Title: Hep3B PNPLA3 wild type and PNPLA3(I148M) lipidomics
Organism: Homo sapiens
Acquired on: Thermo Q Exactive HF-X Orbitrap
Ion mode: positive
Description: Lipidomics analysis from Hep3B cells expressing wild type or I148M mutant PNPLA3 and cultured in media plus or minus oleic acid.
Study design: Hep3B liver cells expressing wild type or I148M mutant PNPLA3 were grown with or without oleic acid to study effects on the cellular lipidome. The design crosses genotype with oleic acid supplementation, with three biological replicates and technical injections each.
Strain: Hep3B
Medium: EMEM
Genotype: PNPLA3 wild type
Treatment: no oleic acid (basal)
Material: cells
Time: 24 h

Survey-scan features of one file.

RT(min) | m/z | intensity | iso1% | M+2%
20.27 | 1627.475 | 1.6e8 | 109 | 63
20.28 | 523.472 | 9.6e7 | 34 | 8
20.28 | 1601.459 | 9.4e7 | 112 | 63
20.28 | 822.663 | 1.2e7 | 59 | -
20.30 | 796.738 | 9.2e8 | 56 | 15
20.30 | 551.503 | 7.5e7 | 37 | 7
20.30 | 1575.444 | 3.1e7 | 118 | 63
20.30 | 827.709 | 1.4e7 | 57 | -
20.31 | 950.816 | 2.4e7 | 78 | -
20.31 | 801.695 | 9.3e6 | 54 | -
20.32 | 874.785 | 8.5e8 | 61 | 20
20.32 | 601.518 | 1.7e7 | 51 | -
20.34 | 924.801 | 5.7e7 | 63 | -
20.34 | 1731.537 | 1.4e7 | 111 | -
20.37 | 853.725 | 1.8e7 | - | -
20.37 | 938.816 | 1.5e7 | 61 | 31
20.39 | 898.785 | 3.4e7 | 65 | -
20.39 | 879.741 | 1.3e7 | 66 | 21
20.41 | 900.801 | 2.9e8 | 67 | 23
20.41 | 810.754 | 7.8e7 | 59 | 18
20.41 | 905.756 | 7.8e6 | 64 | 20
20.43 | 912.801 | 1.7e7 | 64 | -
20.45 | 888.801 | 3.8e8 | 63 | 21
20.45 | 893.756 | 8.6e6 | 73 | -
20.45 | 1719.538 | 8.5e6 | 150 | 76
20.45 | 976.832 | 8.0e6 | 71 | -
20.46 | 1733.551 | 1.2e7 | 121 | 84
20.48 | 862.785 | 1.2e9 | 61 | 20
20.48 | 1707.537 | 2.9e7 | 123 | 81
20.48 | 589.518 | 2.7e7 | 37 | -
20.48 | 867.740 | 2.6e7 | 60 | 20
20.50 | 563.503 | 5.6e7 | 44 | -
20.50 | 1681.522 | 3.9e7 | 143 | 81
20.50 | 950.817 | 2.9e7 | 70 | -
20.52 | 836.770 | 1.1e9 | 56 | 17
20.52 | 1655.506 | 3.3e7 | 141 | 82
20.52 | 551.503 | 2.5e7 | 39 | 7
20.52 | 841.725 | 2.2e7 | 58 | 20
20.54 | 537.487 | 2.6e7 | 39 | 8
20.54 | 1629.491 | 1.9e7 | 102 | 59
